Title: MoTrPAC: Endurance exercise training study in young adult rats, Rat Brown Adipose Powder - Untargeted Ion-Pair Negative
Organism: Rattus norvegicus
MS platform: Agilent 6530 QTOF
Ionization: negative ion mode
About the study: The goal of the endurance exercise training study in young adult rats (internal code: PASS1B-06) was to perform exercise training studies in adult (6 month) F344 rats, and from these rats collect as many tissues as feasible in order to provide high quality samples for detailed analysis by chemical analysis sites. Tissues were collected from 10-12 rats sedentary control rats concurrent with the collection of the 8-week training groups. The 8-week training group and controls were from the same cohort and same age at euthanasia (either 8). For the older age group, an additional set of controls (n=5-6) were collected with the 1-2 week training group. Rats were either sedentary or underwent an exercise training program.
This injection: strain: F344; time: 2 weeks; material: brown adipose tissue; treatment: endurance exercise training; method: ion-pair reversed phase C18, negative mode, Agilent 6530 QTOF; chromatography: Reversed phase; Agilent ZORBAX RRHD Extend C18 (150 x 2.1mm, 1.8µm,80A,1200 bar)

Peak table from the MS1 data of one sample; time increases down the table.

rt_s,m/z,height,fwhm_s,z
445,305.024,7.6e3,12,-
445,132.925,7.6e3,14,-
445,387.026,6.7e3,11,-
445,587.003,3.6e3,11,1
445,456.996,3.5e3,12,-
445,328.059,3.4e3,15,-
445,440.965,3.1e3,15,-
445,438.993,3.0e3,11,-
445,173.014,2.8e3,14,-
445,318.976,2.5e3,11,-
446,115.921,5.3e3,14,-
446,474.970,4.5e3,14,-
446,400.981,3.7e3,15,-
446,415.019,3.6e3,7,-
446,368.987,3.5e3,7,-
446,369.018,2.6e3,10,-
446,223.020,2.5e3,16,-
446,483.961,2.1e3,10,-
446,700.116,2.1e3,5,-
447,169.012,6.8e3,15,-
447,409.002,6.3e3,12,-
447,450.993,4.5e3,7,-
447,131.945,3.3e3,10,-
447,508.978,3.0e3,18,-
447,526.981,2.8e3,16,-
447,378.977,2.3e3,12,-
447,506.980,2.2e3,11,-
447,247.975,2.0e3,12,-
448,244.999,6.4e3,13,-
448,117.929,2.6e3,18,-
448,478.983,2.5e3,15,-
448,366.959,2.1e3,9,-
448,368.153,2.0e3,30,-
448,484.986,2.0e3,12,-
449,466.992,3.1e3,13,-
449,524.982,2.9e3,23,-
449,115.998,2.7e3,6,-
450,103.004,6.8e3,6,-
450,187.982,4.2e3,8,-
450,113.023,3.6e3,6,-
450,342.996,3.0e3,10,-
450,189.009,2.8e3,7,-
450,349.012,2.4e3,6,-
450,344.978,2.3e3,11,-
450,85.028,2.1e3,4,-
451,355.004,1.1e4,5,-
451,436.999,3.9e3,11,-
451,213.002,3.6e3,5,-
451,424.998,3.3e3,8,-
451,606.989,3.0e3,8,-
451,370.992,2.9e3,9,-
451,323.000,2.7e3,5,-
451,328.938,2.6e3,9,-
451,584.977,2.6e3,11,-
451,1024.009,2.2e3,4,-
452,481.007,8.0e3,4,-
452,459.030,7.9e3,7,-
452,465.001,7.3e3,5,-
452,449.005,4.1e3,8,-
452,421.010,3.4e3,9,-
452,580.130,2.8e3,5,-
452,423.993,2.6e3,9,-
452,439.982,2.5e3,10,-
452,218.989,2.4e3,4,-
452,377.002,2.4e3,5,-
452,568.981,2.4e3,4,-
453,313.990,7.1e3,10,-
453,197.007,6.0e3,10,-
453,327.001,5.5e3,16,-
453,320.093,4.5e3,7,-
453,413.082,3.6e3,6,-
453,272.994,3.0e3,10,-
453,348.975,2.7e3,13,-
453,342.075,2.3e3,5,-
453,211.002,2.3e3,8,-
454,311.016,9.0e3,10,-
454,497.003,3.7e3,12,-
454,236.948,2.7e3,12,-
454,348.969,2.3e3,10,-
454,548.991,2.3e3,13,-
455,415.004,4.0e3,14,-
455,393.019,3.8e3,13,-
455,572.994,2.9e3,10,-
455,432.112,2.2e3,8,-
456,490.991,4.5e3,11,-
456,474.969,3.7e3,14,-
456,473.032,2.6e3,6,-
456,218.007,2.5e3,20,-
456,532.990,2.1e3,8,-
457,221.030,3.4e3,6,-
457,201.997,2.6e3,6,-
457,572.983,2.6e3,6,-
457,363.003,2.6e3,8,-
457,450.978,2.5e3,5,-
457,332.998,2.4e3,16,-
457,286.973,2.3e3,9,-
457,119.036,2.2e3,31,-
458,374.993,6.5e3,16,1
458,100.934,4.1e3,30,-
458,199.023,4.0e3,6,-
458,292.990,3.4e3,5,-
458,390.002,2.1e3,12,-
459,143.992,7.5e3,15,-
459,237.952,2.6e3,26,-
459,424.002,2.5e3,10,-
459,518.952,2.3e3,7,-
459,465.990,2.1e3,14,-
460,454.174,4.1e3,13,-
460,416.984,4.0e3,10,-
460,598.960,3.6e3,12,-
460,469.029,3.5e3,13,-
460,545.014,3.0e3,16,-
460,215.185,2.9e3,15,-
460,511.013,2.7e3,16,-
460,299.160,2.5e3,14,-
460,536.177,2.4e3,11,-
460,520.982,2.2e3,7,-
460,476.965,2.1e3,11,-
461,505.001,1.0e4,12,1
461,119.948,4.0e3,12,-
461,425.973,3.7e3,14,-
461,176.989,3.7e3,13,-
461,306.046,3.5e3,6,-
461,464.988,3.0e3,11,-
461,556.968,2.9e3,11,-
461,334.979,2.6e3,14,-
461,425.035,2.2e3,8,-
461,343.032,2.2e3,13,-
461,296.902,2.0e3,7,-
462,480.986,6.7e3,12,-
462,498.984,6.1e3,13,-
462,456.995,4.5e3,14,1
462,440.966,4.4e3,12,1
462,587.005,4.4e3,12,-
462,416.980,4.1e3,9,-
462,372.171,4.1e3,15,1
462,516.956,4.0e3,14,-
462,347.012,4.0e3,9,-
462,522.967,3.6e3,30,1
462,223.021,3.5e3,13,-
462,476.067,3.3e3,6,-
462,498.051,3.2e3,5,-
462,622.975,3.0e3,11,1
462,485.056,2.8e3,6,-
462,478.948,2.6e3,5,-
462,540.970,2.6e3,12,-
462,555.033,2.6e3,5,-
462,556.975,2.4e3,19,-
462,472.147,2.2e3,15,1
462,500.001,2.2e3,7,-
463,409.993,8.3e3,5,-
463,489.023,8.2e3,6,-
463,463.013,8.0e3,15,-
463,398.983,7.7e3,16,-
463,387.026,6.9e3,15,-
463,651.037,6.4e3,5,-
463,511.227,5.9e3,6,1
463,296.185,5.6e3,13,-
463,704.119,5.0e3,5,-
463,482.084,4.2e3,8,-
463,682.138,4.2e3,5,-
463,463.074,4.1e3,8,-
463,580.986,3.8e3,13,-
463,390.143,3.8e3,15,-
463,571.022,3.3e3,6,-
463,318.977,3.1e3,10,-
463,444.973,3.0e3,6,-
463,522.233,2.9e3,5,-
463,383.985,2.9e3,18,-
463,434.952,2.8e3,15,-
463,382.987,2.6e3,15,-
463,402.970,2.4e3,7,-
463,604.967,2.3e3,6,-
463,310.203,2.2e3,30,-
464,483.002,8.9e3,5,-
464,629.055,7.6e3,4,1
464,673.020,5.4e3,6,-
464,494.200,5.4e3,5,-
464,418.093,3.8e3,6,-
464,376.120,3.3e3,10,-
464,507.975,3.1e3,18,-
464,491.998,3.0e3,9,-
464,538.994,2.7e3,14,-
464,653.034,2.7e3,7,-
464,409.009,2.5e3,5,-
464,215.923,2.5e3,13,-
464,667.004,2.5e3,5,-
464,188.018,2.4e3,13,-
464,607.072,2.4e3,5,-
464,261.030,2.3e3,16,-
464,688.984,2.2e3,8,-
464,457.150,2.1e3,10,-
465,358.948,5.3e3,15,-
465,438.992,3.4e3,15,-
465,585.044,3.3e3,6,-
465,403.974,2.4e3,8,-
466,344.000,5.1e3,11,-
466,363.007,4.1e3,5,-
466,516.994,3.3e3,4,-
466,445.009,2.6e3,12,-
466,343.970,2.6e3,15,-
466,520.989,2.5e3,6,-
467,430.966,2.2e3,6,-
468,219.978,5.5e3,19,-
468,282.959,4.5e3,18,-
468,429.021,4.4e3,5,-
468,250.995,3.3e3,7,-
468,326.982,2.5e3,7,-
468,285.933,2.5e3,7,-
468,364.962,2.2e3,15,-
468,194.939,2.1e3,9,-
468,361.921,2.1e3,9,-
469,360.973,1.0e4,6,-
469,338.990,7.1e3,7,-
469,276.942,6.7e3,10,-
469,253.969,6.7e3,7,-
469,200.956,6.1e3,7,-
469,348.963,4.3e3,4,-
469,181.948,2.2e3,6,-
469,124.985,2.1e3,7,-
470,168.992,8.5e3,8,-
470,279.916,3.1e3,8,-
470,445.948,2.7e3,8,-
471,268.917,3.3e3,9,-
473,839.042,8.8e3,6,1
473,583.058,6.0e3,7,1
473,511.037,5.9e3,6,-
473,861.026,4.3e3,5,1
473,685.012,4.0e3,6,1
473,438.970,4.0e3,7,-
473,599.987,4.0e3,7,-
473,1185.059,3.5e3,5,1
473,505.976,3.4e3,6,-
473,1163.081,3.2e3,6,1
473,509.016,2.9e3,9,-
473,706.991,2.7e3,5,-
473,983.995,2.6e3,13,1
473,302.003,2.6e3,7,-
473,1031.030,2.6e3,5,-
473,524.982,2.5e3,8,-
474,427.014,8.6e3,7,1
474,1015.063,8.1e3,6,1
474,754.025,8.0e3,6,1
474,492.984,7.4e3,8,-
474,423.972,7.0e3,6,-
474,429.989,6.5e3,7,1
474,486.967,5.8e3,6,-
474,386.024,5.7e3,7,-
474,503.000,5.2e3,8,-
474,748.006,4.7e3,6,1
474,1009.048,3.8e3,6,1
474,691.029,3.4e3,6,-
474,442.986,3.2e3,6,-
474,661.082,3.1e3,4,-
474,280.023,2.8e3,7,-
474,441.947,2.7e3,8,-
474,769.991,2.6e3,6,-
474,483.991,2.5e3,6,-
474,767.022,2.5e3,5,-
474,520.972,2.3e3,7,-
475,161.914,3.2e3,10,-
475,527.962,2.2e3,8,-
475,508.952,2.2e3,7,-
475,832.984,2.1e3,7,-
476,222.953,2.2e3,21,-
477,577.963,2.6e3,6,-
477,571.944,2.0e3,6,-
480,686.038,7.4e3,5,1
480,672.034,6.4e3,4,-
480,434.041,4.9e3,5,-
480,1128.143,2.2e3,5,1
481,1065.041,9.1e3,5,1
481,368.996,8.9e3,5,1
481,298.985,3.9e3,5,-
481,234.959,3.4e3,5,-
481,1087.021,3.3e3,5,-
481,782.064,2.9e3,5,-
481,1034.061,2.5e3,5,1
481,532.009,2.5e3,14,-
481,376.093,2.3e3,5,-
481,78.954,2.2e3,5,-
481,519.017,2.0e3,5,-
482,446.934,7.1e3,5,-
482,216.988,7.1e3,5,-
482,817.000,6.7e3,5,-
482,384.006,6.5e3,5,1
482,1102.030,6.0e3,5,1
482,444.982,5.7e3,8,1
482,1117.039,5.1e3,4,-
482,516.999,4.1e3,8,-
482,370.043,4.0e3,5,-
482,453.967,3.7e3,5,-
482,447.952,3.7e3,5,-
482,801.989,3.6e3,5,-
482,461.944,3.5e3,4,-
482,795.974,3.5e3,5,-
482,810.984,3.4e3,5,1
482,718.060,3.2e3,4,-
482,462.966,3.1e3,4,-
482,1118.029,2.9e3,5,-
482,450.993,2.9e3,5,-
482,1110.067,2.8e3,4,-
482,1089.088,2.5e3,4,-
482,607.027,2.4e3,5,-
482,433.033,2.2e3,5,-
483,747.037,8.0e3,5,-
483,306.056,3.2e3,5,-
483,516.958,3.1e3,5,-
483,832.008,3.0e3,6,-
486,408.007,2.8e3,6,-
487,217.003,7.7e3,25,-
487,766.161,5.6e3,5,1
487,383.984,2.4e3,24,-
488,143.992,4.5e3,26,-
488,222.953,3.0e3,24,-
489,214.181,4.7e3,21,-
490,1051.946,8.5e3,4,1
490,955.970,3.5e3,4,-
491,234.976,4.5e3,18,-
491,336.016,2.9e3,7,-
492,141.017,3.6e3,25,-
493,161.914,4.7e3,19,-
493,381.010,3.2e3,25,-
494,219.978,6.0e3,24,-
494,243.900,2.5e3,23,-
494,463.012,2.1e3,18,-
495,306.050,2.6e3,6,-
497,349.045,2.6e3,7,-
498,225.927,4.9e3,25,-
499,59.015,3.6e3,26,-
500,134.047,3.1e3,6,-
500,296.082,3.0e3,4,-
500,356.104,2.1e3,6,-
501,434.072,5.5e3,6,1
503,358.198,2.2e3,15,-
505,299.006,4.7e3,25,-
507,335.065,6.7e3,6,-
509,682.129,2.9e3,4,-
510,360.073,3.6e3,7,-
510,530.959,2.6e3,11,-
511,513.037,6.2e3,11,1
511,707.136,6.0e3,6,-
511,450.041,5.0e3,11,1
511,526.028,3.7e3,10,1
511,737.084,3.6e3,9,1
511,463.993,2.6e3,8,-
511,1054.199,2.3e3,6,-
512,361.075,1.0e4,7,-
512,1055.202,9.8e3,5,1
512,794.060,9.6e3,9,1
512,791.088,6.1e3,8,1
512,1096.104,4.3e3,8,1
512,1100.118,4.2e3,8,1
512,507.021,4.2e3,10,-
512,1073.156,4.0e3,6,2
512,1070.152,3.5e3,6,2
512,896.617,3.2e3,5,2
512,1140.107,3.2e3,7,1
512,464.975,3.2e3,7,-
512,885.627,2.8e3,5,2
512,666.110,2.7e3,6,-
512,730.119,2.5e3,8,-
512,1162.091,2.3e3,8,-
513,793.046,8.1e3,7,-
513,504.046,7.4e3,9,1
513,78.960,6.9e3,7,-
513,1062.666,5.8e3,6,1
513,1163.104,5.3e3,9,1
513,461.997,5.2e3,8,-
513,443.987,4.7e3,6,-
513,459.198,3.5e3,5,-
513,888.635,3.3e3,6,2
513,316.075,3.2e3,7,-
513,670.093,3.0e3,8,-
513,211.002,3.0e3,10,-
513,1077.182,2.7e3,7,-
513,1059.158,2.6e3,5,2
513,376.093,2.5e3,6,-
513,274.023,2.1e3,7,-
514,300.107,7.8e3,7,1
514,368.039,7.0e3,9,1
514,510.063,6.0e3,10,-
514,813.076,5.1e3,9,1
514,1169.123,4.6e3,9,-
514,815.028,4.5e3,8,-
514,731.078,4.5e3,9,1
514,672.127,3.3e3,7,-
514,606.086,3.3e3,9,1
514,96.970,3.1e3,11,-
514,1160.141,2.8e3,8,1
514,899.625,2.3e3,7,1
514,132.924,2.1e3,21,-
514,518.070,2.0e3,8,-
515,509.994,5.1e3,14,1
515,325.108,4.3e3,6,-
515,816.044,3.9e3,9,1
515,438.128,2.9e3,6,-
515,453.015,2.5e3,10,-
515,532.045,2.3e3,11,-
515,535.019,2.2e3,13,-
